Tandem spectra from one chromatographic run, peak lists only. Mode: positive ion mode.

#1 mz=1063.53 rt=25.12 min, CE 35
324.66/3 379.09/1 397.04/4 414.96/51 416.08/1 486.36/3 558.98/2 576.95/100 578.24/2 648.42/2 703.09/2 720.90/1 738.85/50 882.75/4 899.83/3 900.81/44 1044.87/4 1046.20/7

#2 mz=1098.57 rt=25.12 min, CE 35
342.46/2 577.35/1 813.06/2 909.15/2 934.87/1 1027.18/3 1044.89/3 1055.25/2 1058.74/1 1059.56/2 1060.39/12 1062.95/100 1066.23/2 1067.04/1 1080.05/6 1081.03/2 1085.33/3 1098.72/3

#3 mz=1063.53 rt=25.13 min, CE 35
324.69/2 396.98/5 398.05/5 399.01/3 414.91/36 416.06/59 577.05/68 578.08/100 579.06/3 739.03/28 739.89/52 883.56/3 884.17/3 901.14/16 901.97/56 1017.83/3 1046.16/25 1047.43/22

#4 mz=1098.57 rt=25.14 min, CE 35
609.15/5 698.90/7 739.57/8 815.86/4 889.73/4 901.45/5 916.78/6 1046.24/5 1055.36/8 1059.62/6 1061.14/4 1063.93/100 1065.08/4 1066.52/5 1069.67/6 1072.58/4 1080.98/16 1089.84/9

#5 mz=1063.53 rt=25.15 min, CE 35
324.72/4 397.01/6 414.48/6 415.08/60 486.04/2 558.82/4 576.26/8 576.91/100 578.07/4 648.84/2 720.91/2 738.75/52 882.83/3 884.93/3 900.80/45 901.92/3 1044.86/3 1046.23/16

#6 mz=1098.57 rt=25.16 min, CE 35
375.82/2 379.47/3 438.90/2 479.18/2 577.34/3 642.26/2 728.92/2 870.86/2 934.73/2 941.15/2 959.64/2 1062.49/21 1063.12/100 1066.44/2 1071.41/6 1080.28/8 1093.67/2 1098.50/9

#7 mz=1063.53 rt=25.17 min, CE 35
397.98/7 415.05/33 416.04/54 417.18/3 560.14/3 576.90/41 577.99/100 579.22/3 738.95/20 739.89/46 883.83/7 885.79/5 901.09/19 901.98/60 902.99/5 1027.62/3 1046.23/28 1047.26/27

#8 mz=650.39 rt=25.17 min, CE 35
434.96/1 487.97/1 489.11/1 590.07/3 591.06/1 608.06/3 609.08/2 620.99/1 632.10/1 650.08/100

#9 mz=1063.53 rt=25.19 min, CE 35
324.45/3 397.07/9 414.93/71 416.15/5 486.35/3 541.07/2 558.97/2 576.87/100 578.17/4 738.33/4 738.95/48 882.96/6 884.85/4 900.45/18 901.06/27 902.24/6 1044.58/3 1046.19/32

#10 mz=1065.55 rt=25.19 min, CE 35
324.50/4 398.99/3 415.16/2 416.91/73 578.25/13 578.96/100 705.00/2 723.11/2 740.35/9 740.95/33 884.91/4 886.71/2 901.37/2 902.16/2 902.90/29 1047.07/6 1048.37/2 1065.28/72

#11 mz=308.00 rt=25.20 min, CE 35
96.88/1 123.93/1 134.88/1 179.94/1 203.02/1 204.13/1 226.85/1 251.00/1 259.89/1 263.94/1 265.72/1 266.73/1 271.28/1 273.17/1 279.80/1 299.09/1 307.63/100

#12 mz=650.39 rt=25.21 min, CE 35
254.97/1 434.91/1 488.11/1 489.12/1 590.06/3 591.10/1 608.04/3 609.20/2 620.93/2 632.06/1 633.11/1 650.04/100

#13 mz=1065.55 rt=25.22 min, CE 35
324.67/3 398.97/3 416.35/5 416.98/54 435.02/2 486.39/1 542.98/2 560.90/2 578.92/100 705.00/1 722.95/1 740.93/34 885.07/5 887.11/1 902.84/24 1046.87/3 1048.04/2 1065.26/36

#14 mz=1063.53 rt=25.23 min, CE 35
324.66/3 397.01/7 414.93/64 415.96/8 486.26/4 559.07/3 576.87/100 578.14/5 720.82/3 738.15/5 738.99/34 882.74/6 900.78/33 901.67/3 902.31/7 931.29/2 1045.15/6 1046.26/36

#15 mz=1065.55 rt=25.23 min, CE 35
324.55/2 325.31/3 399.97/4 416.99/55 418.06/59 435.08/2 544.11/2 578.88/52 580.05/100 705.91/2 740.94/16 742.04/41 886.08/4 903.07/7 903.96/36 1030.16/2 1048.14/5 1065.58/4

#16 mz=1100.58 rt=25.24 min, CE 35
484.81/41 503.89/22 647.07/55 663.25/19 664.94/58 810.33/13 891.18/36 938.98/11 980.99/14 1041.22/10 1043.45/12 1064.29/56 1065.12/67 1073.11/12 1082.69/29 1083.36/100 1090.75/15 1100.24/22

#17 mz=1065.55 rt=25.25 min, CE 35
324.64/4 398.99/4 416.46/7 417.07/65 434.95/3 486.36/2 542.94/2 561.02/2 578.48/18 579.13/100 705.11/2 722.92/2 740.91/45 884.96/5 887.02/2 902.82/34 1047.16/2 1065.30/16

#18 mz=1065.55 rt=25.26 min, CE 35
324.54/3 398.90/3 400.03/2 416.96/43 418.06/57 560.86/3 578.96/63 580.01/100 723.78/2 741.16/21 741.95/41 885.04/2 885.93/6 902.08/3 903.18/13 903.96/32 1029.70/2 1048.09/4

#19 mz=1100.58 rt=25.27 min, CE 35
484.88/36 558.88/8 606.66/15 646.99/58 664.90/100 713.78/7 776.91/17 816.08/12 891.85/34 937.71/11 961.87/8 969.82/22 987.10/12 1043.17/54 1065.09/60 1073.30/12 1081.54/10 1083.41/61

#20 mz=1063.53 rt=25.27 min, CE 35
324.68/10 396.97/5 414.94/88 416.13/19 530.43/3 576.47/30 577.08/83 578.19/44 721.01/9 731.23/3 738.49/37 739.18/29 864.98/6 900.79/31 901.95/26 919.59/5 931.35/3 1046.29/100

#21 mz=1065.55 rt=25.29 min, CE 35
324.59/4 398.95/3 416.98/58 434.94/2 486.53/2 543.05/1 561.02/2 579.01/100 705.04/2 722.97/1 740.21/3 740.92/35 884.92/6 902.26/3 902.87/23 1047.00/1 1065.25/5

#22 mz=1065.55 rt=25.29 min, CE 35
324.52/5 399.13/2 416.88/44 417.92/50 434.94/2 486.28/3 562.09/2 578.99/64 579.92/100 723.80/2 740.89/16 742.01/39 884.65/2 885.98/5 902.36/2 903.31/7 904.02/22 1047.94/3

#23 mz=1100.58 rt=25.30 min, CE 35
485.15/19 535.56/8 598.61/4 606.87/6 646.97/27 664.88/100 778.14/5 875.15/7 891.02/9 892.18/14 936.36/4 938.08/5 970.36/4 1043.09/40 1072.98/3 1081.90/8 1083.35/79 1100.50/12

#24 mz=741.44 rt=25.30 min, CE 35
254.88/1 272.99/4 399.14/1 416.87/4 434.98/10 578.99/100 704.98/2 723.05/3 741.12/1

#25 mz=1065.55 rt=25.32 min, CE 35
324.66/3 398.95/4 416.96/58 435.08/2 486.37/1 543.20/1 561.04/2 579.00/100 704.95/2 723.09/2 740.90/39 885.11/4 901.11/1 902.36/4 903.01/23 1029.08/1 1046.99/2 1065.26/2

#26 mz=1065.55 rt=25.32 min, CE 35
324.63/4 398.98/4 399.94/4 416.95/59 417.96/58 434.92/3 543.33/3 578.41/10 579.18/92 579.97/100 741.00/21 742.04/53 885.61/10 886.29/3 902.20/6 903.26/9 904.01/39 1047.94/3

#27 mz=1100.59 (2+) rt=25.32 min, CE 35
415.15/6 485.01/24 616.09/5 647.08/18 665.08/100 730.04/6 859.46/9 891.03/19 892.06/12 938.20/9 939.27/5 970.25/7 1043.10/17 1045.62/7 1065.06/12 1083.25/64 1100.92/26 1352.78/6

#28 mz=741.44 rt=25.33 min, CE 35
254.88/2 272.94/4 399.12/1 416.99/4 434.91/10 578.99/100 705.02/2 723.11/2

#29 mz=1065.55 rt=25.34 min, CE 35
324.54/2 398.92/3 416.95/54 434.99/2 486.63/1 543.16/1 561.10/1 579.02/100 704.88/2 722.86/1 740.88/37 884.93/5 902.82/25 1046.87/2

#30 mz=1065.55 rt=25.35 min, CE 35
324.54/3 399.09/2 399.98/2 416.91/42 418.01/47 486.39/2 543.55/2 562.09/2 578.99/59 579.93/100 740.89/16 741.94/50 885.20/2 885.87/5 902.84/8 903.90/23 1030.30/2 1047.93/2

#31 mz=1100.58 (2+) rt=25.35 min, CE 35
485.00/44 646.21/11 647.03/25 664.97/100 776.01/17 777.82/15 891.30/37 892.34/19 938.68/26 970.25/24 1004.66/10 1033.95/12 1043.22/44 1064.71/17 1082.13/17 1083.23/98 1100.90/37 1118.89/12

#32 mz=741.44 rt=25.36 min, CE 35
254.90/2 272.97/4 398.95/1 417.04/4 435.00/9 578.93/100 705.02/2 722.94/2

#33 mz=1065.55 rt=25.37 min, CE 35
324.52/3 398.93/3 416.96/59 434.98/2 486.42/2 561.10/3 578.88/100 704.84/1 722.96/2 740.22/2 740.93/36 884.85/4 902.24/2 902.97/23 1047.09/2

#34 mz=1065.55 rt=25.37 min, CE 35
324.51/4 325.68/2 400.00/2 416.99/47 417.97/41 434.94/2 435.89/2 486.49/2 561.06/2 579.00/63 579.93/100 706.06/2 740.91/14 742.02/39 885.94/5 903.22/9 904.07/30 1047.54/2

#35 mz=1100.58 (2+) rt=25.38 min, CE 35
339.01/11 485.29/23 565.95/13 647.14/47 664.95/61 682.72/11 778.35/18 803.38/12 839.01/21 873.36/15 874.85/10 891.23/10 969.96/31 1043.11/27 1056.12/9 1083.23/100 1102.31/11 1390.17/10

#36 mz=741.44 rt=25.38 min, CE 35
254.95/1 272.90/4 399.10/1 416.93/4 434.94/10 578.94/100 705.08/2 723.02/3

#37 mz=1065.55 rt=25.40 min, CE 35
324.56/2 399.03/3 416.97/57 434.99/2 486.34/1 525.05/1 543.10/1 560.96/2 578.95/100 705.05/2 722.88/2 740.90/37 884.95/4 902.39/6 903.03/20 1046.58/1

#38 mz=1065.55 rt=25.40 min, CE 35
324.68/3 398.90/2 400.01/2 416.93/42 418.03/42 434.87/2 436.03/2 486.36/3 578.90/60 579.94/100 723.97/2 740.93/16 742.01/45 885.93/4 902.31/3 903.15/6 903.97/31 1048.03/2

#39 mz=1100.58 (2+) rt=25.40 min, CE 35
1101.32/100

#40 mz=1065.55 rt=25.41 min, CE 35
324.48/3 325.68/4 398.99/2 399.95/4 416.95/53 417.97/56 419.02/40 578.97/68 579.96/100 580.97/86 740.92/18 741.95/30 742.95/45 885.57/2 886.83/10 903.73/14 905.01/47 1048.72/3

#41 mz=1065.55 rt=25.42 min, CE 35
324.65/4 399.05/3 417.00/59 434.95/2 486.48/2 543.04/2 560.93/2 578.89/100 705.07/2 723.02/1 740.90/38 884.50/1 885.15/3 901.05/1 902.17/2 902.95/24 1047.00/2

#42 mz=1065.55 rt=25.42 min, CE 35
324.67/4 399.09/2 399.95/2 416.91/44 418.06/50 434.98/3 435.97/2 486.76/2 578.95/65 579.94/100 705.91/3 723.99/2 741.11/21 742.06/44 885.82/6 902.93/10 903.92/36 1048.10/2

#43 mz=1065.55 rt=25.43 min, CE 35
324.54/3 398.97/4 400.16/4 416.99/47 417.90/49 419.03/38 578.96/64 580.06/100 580.93/82 740.98/15 742.15/36 743.11/51 886.04/4 887.12/8 903.03/4 904.01/9 904.88/50 1048.99/9

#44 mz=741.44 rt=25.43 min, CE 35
254.89/2 272.98/4 399.09/1 417.00/4 434.92/11 579.00/100 705.07/2 723.01/2 741.11/1

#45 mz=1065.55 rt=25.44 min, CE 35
324.78/3 399.00/3 417.05/58 434.96/2 486.50/2 543.07/2 560.74/2 578.96/100 704.95/1 722.98/2 740.30/2 740.93/36 885.00/5 902.89/27 1046.90/2

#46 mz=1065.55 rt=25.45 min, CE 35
324.58/4 399.10/3 400.10/4 416.89/46 417.99/55 435.01/2 487.50/2 562.11/3 579.16/95 580.07/100 706.16/3 723.63/2 740.96/27 742.06/53 885.99/6 902.97/14 903.99/39 1047.95/5

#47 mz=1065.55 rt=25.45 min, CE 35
324.65/5 398.95/3 416.99/48 417.93/53 419.08/36 487.48/3 544.99/3 578.92/74 579.95/96 580.94/100 706.54/3 740.77/17 741.98/36 742.95/53 886.93/10 903.01/4 903.99/13 905.03/48

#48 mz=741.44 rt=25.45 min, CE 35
254.92/1 272.93/4 399.05/1 416.98/4 434.96/10 578.96/100 705.19/1 722.98/3 741.07/1

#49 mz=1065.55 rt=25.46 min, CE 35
324.56/3 399.08/3 416.95/57 434.98/2 525.02/1 543.14/1 560.98/2 578.97/100 704.96/1 722.98/2 740.35/3 740.97/35 885.03/4 902.39/7 903.00/20 1047.05/1

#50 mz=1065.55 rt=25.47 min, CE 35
325.13/2 399.03/3 399.95/4 416.97/37 418.04/47 435.98/2 486.24/2 543.85/3 561.92/3 578.96/61 579.99/100 723.82/2 741.04/16 741.98/42 885.78/5 902.71/9 904.02/38 1047.94/5

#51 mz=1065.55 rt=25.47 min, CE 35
399.99/4 416.99/47 418.03/57 419.07/35 486.31/4 578.99/70 579.94/100 580.97/98 706.93/4 740.83/11 741.95/27 743.04/49 887.01/8 902.70/5 903.75/13 904.46/12 905.11/44 1048.82/6

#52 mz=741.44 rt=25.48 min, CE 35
254.89/2 272.93/4 399.08/1 416.97/5 434.93/10 578.97/100 704.99/2 722.97/3

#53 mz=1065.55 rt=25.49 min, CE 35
324.71/3 399.05/3 416.94/55 434.96/1 486.75/1 543.18/1 578.98/100 704.98/2 722.80/2 740.41/5 741.05/31 884.98/4 902.81/23 1046.91/2

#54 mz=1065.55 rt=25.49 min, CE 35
324.50/2 399.99/2 416.89/41 417.97/44 436.13/2 486.58/3 526.11/2 578.95/65 579.94/100 705.05/2 724.12/2 741.11/16 741.92/42 886.05/5 901.91/2 903.17/12 904.00/25 1047.78/4

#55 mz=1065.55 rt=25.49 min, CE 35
324.51/5 325.68/4 400.00/5 417.00/64 417.98/69 418.98/37 578.90/71 579.98/93 581.02/100 740.42/5 741.23/17 742.00/35 743.05/58 885.99/4 886.82/5 903.20/5 903.90/13 904.89/61

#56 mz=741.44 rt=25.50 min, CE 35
254.92/2 272.94/4 399.09/1 416.90/4 434.95/10 578.93/100 705.15/1 722.96/2

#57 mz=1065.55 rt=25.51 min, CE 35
324.62/2 398.95/3 416.97/51 434.97/2 486.44/2 543.17/1 560.75/1 578.94/100 705.01/1 740.87/31 884.99/5 901.12/1 902.29/4 902.92/22 1046.69/1

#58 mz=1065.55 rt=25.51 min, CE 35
324.76/3 399.30/4 399.98/2 416.88/49 418.01/48 434.98/4 486.31/3 562.06/2 578.99/71 579.91/100 723.94/2 741.00/21 742.05/49 885.94/11 902.48/4 903.44/13 904.08/28 1048.30/3

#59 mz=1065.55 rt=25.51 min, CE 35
324.51/7 398.92/3 399.96/4 416.92/52 417.98/60 419.05/35 561.76/4 579.02/77 579.97/89 581.02/100 740.97/19 742.21/42 743.07/45 886.39/4 887.12/7 903.92/13 904.99/52 1048.86/3

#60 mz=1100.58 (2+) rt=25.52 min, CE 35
488.42/16 504.05/11 606.93/21 647.01/100 729.97/85 891.14/32 980.62/15 1073.65/16 1083.43/88 1102.73/38

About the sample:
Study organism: Solanum lycopersicum
Mass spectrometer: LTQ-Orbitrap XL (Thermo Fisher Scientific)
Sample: organism: Solanum lycopersicum; tissue: fruit; dev stage: stage 4 fruit; cultivar: Micro-Tom; ecotype: Micro-Tom
Data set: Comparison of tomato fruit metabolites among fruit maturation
